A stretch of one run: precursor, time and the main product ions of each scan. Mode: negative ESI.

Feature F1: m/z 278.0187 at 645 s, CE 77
54.004	87
67.074	87
127.905	96
170.989	100
231.011	90

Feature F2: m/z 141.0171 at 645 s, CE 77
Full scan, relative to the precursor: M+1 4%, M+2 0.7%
59.014	100

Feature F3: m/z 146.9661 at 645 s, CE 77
45.994	4
61.988	100

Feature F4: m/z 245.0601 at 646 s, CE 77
61.989	34
79.761	22
95.710	22
113.620	21
160.083	100
229.755	22

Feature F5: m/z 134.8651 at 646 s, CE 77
91.088	5
99.926	23
134.866	100

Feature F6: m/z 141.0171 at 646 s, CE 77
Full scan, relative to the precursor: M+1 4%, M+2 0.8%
53.455	10
57.701	9
59.014	100
60.017	92
68.407	11
75.278	10
79.658	10
132.341	10

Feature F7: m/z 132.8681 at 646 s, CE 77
60.938	5
129.850	4
132.868	100

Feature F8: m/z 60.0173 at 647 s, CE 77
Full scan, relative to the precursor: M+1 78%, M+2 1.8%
60.017	100

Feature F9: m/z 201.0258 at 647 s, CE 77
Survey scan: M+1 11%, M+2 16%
59.014	100
157.036	7
201.026	6

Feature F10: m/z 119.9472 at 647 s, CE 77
61.989	100
77.970	13
78.879	11
92.027	12
109.972	12

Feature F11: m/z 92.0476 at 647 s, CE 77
54.285	18
59.274	18
60.144	18
63.105	16
68.724	19
86.721	18
92.048	100

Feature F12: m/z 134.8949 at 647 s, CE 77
52.025	3
99.926	14
134.895	100

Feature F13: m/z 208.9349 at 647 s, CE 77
50.703	88
72.960	100
90.642	83
129.697	87
177.766	91
184.770	93

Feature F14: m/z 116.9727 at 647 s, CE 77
45.976	9
99.926	100
106.053	9

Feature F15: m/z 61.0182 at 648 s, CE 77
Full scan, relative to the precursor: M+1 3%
61.018	100

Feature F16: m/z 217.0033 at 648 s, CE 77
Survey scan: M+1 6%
59.014	100
174.993	30
217.003	8

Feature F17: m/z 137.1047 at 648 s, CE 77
84.009	9
99.927	13
137.105	100

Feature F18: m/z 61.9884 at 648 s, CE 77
45.994	7
61.988	100

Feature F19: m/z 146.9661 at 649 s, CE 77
45.994	4
61.988	100

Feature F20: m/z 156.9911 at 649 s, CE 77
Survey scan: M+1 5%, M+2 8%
59.014	100
92.763	5

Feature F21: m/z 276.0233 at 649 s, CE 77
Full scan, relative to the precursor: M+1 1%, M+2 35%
111.949	31
168.994	100
169.009	17
171.009	97
180.994	20
185.025	52
197.000	40
227.000	28
229.015	59

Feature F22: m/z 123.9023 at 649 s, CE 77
44.329	9
54.254	10
59.729	9
62.663	8
74.311	9
94.031	9
123.902	100

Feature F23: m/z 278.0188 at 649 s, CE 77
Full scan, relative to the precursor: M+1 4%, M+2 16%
50.900	41
76.874	46
170.990	100
173.005	50
187.022	64
231.010	46
248.018	55
272.714	43

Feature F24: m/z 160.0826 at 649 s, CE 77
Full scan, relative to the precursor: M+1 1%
43.913	5
70.040	11
74.016	9
84.052	9
85.059	12
90.870	6
98.063	50
113.074	7
115.090	17
117.929	7
139.016	5
143.056	33
160.083	100

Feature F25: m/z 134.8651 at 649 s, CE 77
91.960	5
99.926	25
134.866	100

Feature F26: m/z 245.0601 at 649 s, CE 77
58.908	26
61.989	68
129.104	32
160.083	100

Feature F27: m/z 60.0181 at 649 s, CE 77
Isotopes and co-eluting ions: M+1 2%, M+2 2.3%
60.017	100

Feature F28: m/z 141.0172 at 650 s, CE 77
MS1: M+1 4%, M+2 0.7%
59.014	100

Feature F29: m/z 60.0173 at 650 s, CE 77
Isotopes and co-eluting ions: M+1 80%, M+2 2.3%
60.017	100

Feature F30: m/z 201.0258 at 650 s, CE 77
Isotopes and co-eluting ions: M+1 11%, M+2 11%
59.014	100
157.037	8
201.026	8

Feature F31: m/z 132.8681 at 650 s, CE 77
88.081	4
128.925	4
132.868	100

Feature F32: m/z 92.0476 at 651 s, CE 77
45.849	18
46.381	16
62.750	15
65.015	28
76.400	15
84.436	18
92.048	100

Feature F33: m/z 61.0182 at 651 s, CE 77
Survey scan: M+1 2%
61.018	100

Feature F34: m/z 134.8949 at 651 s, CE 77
58.896	3
99.926	12
111.058	2
134.895	100

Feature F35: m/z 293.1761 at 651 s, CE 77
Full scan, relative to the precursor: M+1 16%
90.958	11
182.899	9
192.117	11
211.752	8
220.147	48
221.156	100
236.105	45

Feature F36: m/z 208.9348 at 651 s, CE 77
49.753	100
74.381	75
93.138	94
112.576	92
119.511	92
141.288	94
169.442	97

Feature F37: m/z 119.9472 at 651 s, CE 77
48.985	12
61.989	100
87.006	9

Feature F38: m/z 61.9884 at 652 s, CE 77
45.994	7
61.988	100

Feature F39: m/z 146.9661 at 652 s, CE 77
45.993	5
61.988	100

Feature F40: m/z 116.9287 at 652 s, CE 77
41.866	3
45.631	3
73.030	6
73.745	3
99.926	41
107.169	3
116.929	100

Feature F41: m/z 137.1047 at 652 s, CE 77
88.678	10
137.105	100

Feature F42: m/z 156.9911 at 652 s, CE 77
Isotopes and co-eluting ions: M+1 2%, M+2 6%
59.014	100
61.232	5
62.381	5
98.309	5
100.571	5

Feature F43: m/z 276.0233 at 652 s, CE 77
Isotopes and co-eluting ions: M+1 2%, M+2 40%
51.078	18
99.966	18
112.957	32
155.034	19
168.994	83
171.009	100
174.992	17
185.025	39
229.015	57
257.943	17

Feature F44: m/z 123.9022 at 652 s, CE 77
48.301	11
60.611	8
78.646	8
81.342	7
94.030	8
117.044	7
123.902	100

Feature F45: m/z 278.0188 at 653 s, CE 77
170.989	90
173.005	100
198.995	56
234.752	39

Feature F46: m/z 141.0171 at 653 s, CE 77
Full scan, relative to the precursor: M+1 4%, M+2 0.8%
59.014	100

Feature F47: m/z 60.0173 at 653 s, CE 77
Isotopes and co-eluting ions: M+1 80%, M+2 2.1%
59.014	1
60.017	100

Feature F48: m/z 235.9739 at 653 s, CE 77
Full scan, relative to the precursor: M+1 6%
59.014	100
73.262	18
89.923	18

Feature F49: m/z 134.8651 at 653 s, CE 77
99.926	32
99.934	7
134.866	100

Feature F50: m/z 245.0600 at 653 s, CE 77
61.989	51
115.003	24
129.104	100
160.083	64
201.125	20

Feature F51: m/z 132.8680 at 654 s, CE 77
59.500	8
92.446	5
115.004	6
132.868	100

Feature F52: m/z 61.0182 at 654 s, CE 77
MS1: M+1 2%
61.018	100

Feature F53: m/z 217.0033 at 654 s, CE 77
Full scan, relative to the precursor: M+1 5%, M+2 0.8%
59.014	100
174.993	30
217.004	8

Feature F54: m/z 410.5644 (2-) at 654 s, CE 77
93.127	35
94.041	40
95.143	35
116.189	36
134.047	100
137.071	32
142.078	42
327.797	39
435.934	35
670.479	35

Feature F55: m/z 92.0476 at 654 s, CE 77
41.734	17
42.147	19
53.667	19
65.015	23
73.603	18
92.048	100

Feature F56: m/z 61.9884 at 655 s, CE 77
45.994	7
61.988	100

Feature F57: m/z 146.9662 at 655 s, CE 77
45.994	5
61.988	100

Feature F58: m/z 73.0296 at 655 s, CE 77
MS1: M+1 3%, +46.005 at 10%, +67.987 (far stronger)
73.030	100

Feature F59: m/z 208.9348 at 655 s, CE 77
51.835	98
71.195	94
76.330	100
180.378	94

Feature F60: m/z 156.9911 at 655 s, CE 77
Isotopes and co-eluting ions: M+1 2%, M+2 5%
59.014	100
94.769	5

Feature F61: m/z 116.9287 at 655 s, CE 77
73.030	4
80.985	2
99.926	30
116.929	100

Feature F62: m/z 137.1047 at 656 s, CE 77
43.026	9
52.065	8
89.998	11
94.981	12
99.926	16
137.105	100

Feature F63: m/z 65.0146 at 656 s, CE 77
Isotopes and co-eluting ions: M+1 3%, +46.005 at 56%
59.374	6
65.015	100

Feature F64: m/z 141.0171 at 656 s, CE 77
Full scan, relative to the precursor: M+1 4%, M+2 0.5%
59.014	100

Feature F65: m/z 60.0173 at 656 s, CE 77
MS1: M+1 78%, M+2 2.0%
60.017	100

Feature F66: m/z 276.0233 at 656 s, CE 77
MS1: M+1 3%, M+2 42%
84.943	17
96.860	19
105.917	20
112.957	20
155.809	17
168.994	82
171.009	100
185.025	20
197.000	20
229.015	40

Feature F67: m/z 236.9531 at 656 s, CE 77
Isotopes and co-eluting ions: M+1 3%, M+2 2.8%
59.014	11
77.975	6
89.060	7
99.926	28
116.929	100
120.886	6

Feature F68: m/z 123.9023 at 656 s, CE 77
54.134	11
123.902	100

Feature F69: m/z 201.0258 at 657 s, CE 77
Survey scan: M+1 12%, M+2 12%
59.014	100
157.036	6
201.026	9

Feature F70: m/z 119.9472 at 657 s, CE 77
41.332	10
43.721	10
48.440	10
58.823	10
61.988	100
71.005	10
72.550	10

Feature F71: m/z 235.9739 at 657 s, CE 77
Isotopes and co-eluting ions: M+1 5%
59.014	100
72.092	17
154.064	20
189.164	21

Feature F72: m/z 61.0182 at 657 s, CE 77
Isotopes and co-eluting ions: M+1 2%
61.018	100

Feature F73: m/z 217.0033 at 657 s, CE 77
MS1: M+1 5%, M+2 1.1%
59.014	100
174.993	26
217.003	6

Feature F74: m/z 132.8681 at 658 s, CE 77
40.047	4
56.071	4
70.977	5
132.868	100

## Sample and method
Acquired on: Thermo Orbitrap Exploris 240
Run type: pooled QC
This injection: material: Bacterial cells
Data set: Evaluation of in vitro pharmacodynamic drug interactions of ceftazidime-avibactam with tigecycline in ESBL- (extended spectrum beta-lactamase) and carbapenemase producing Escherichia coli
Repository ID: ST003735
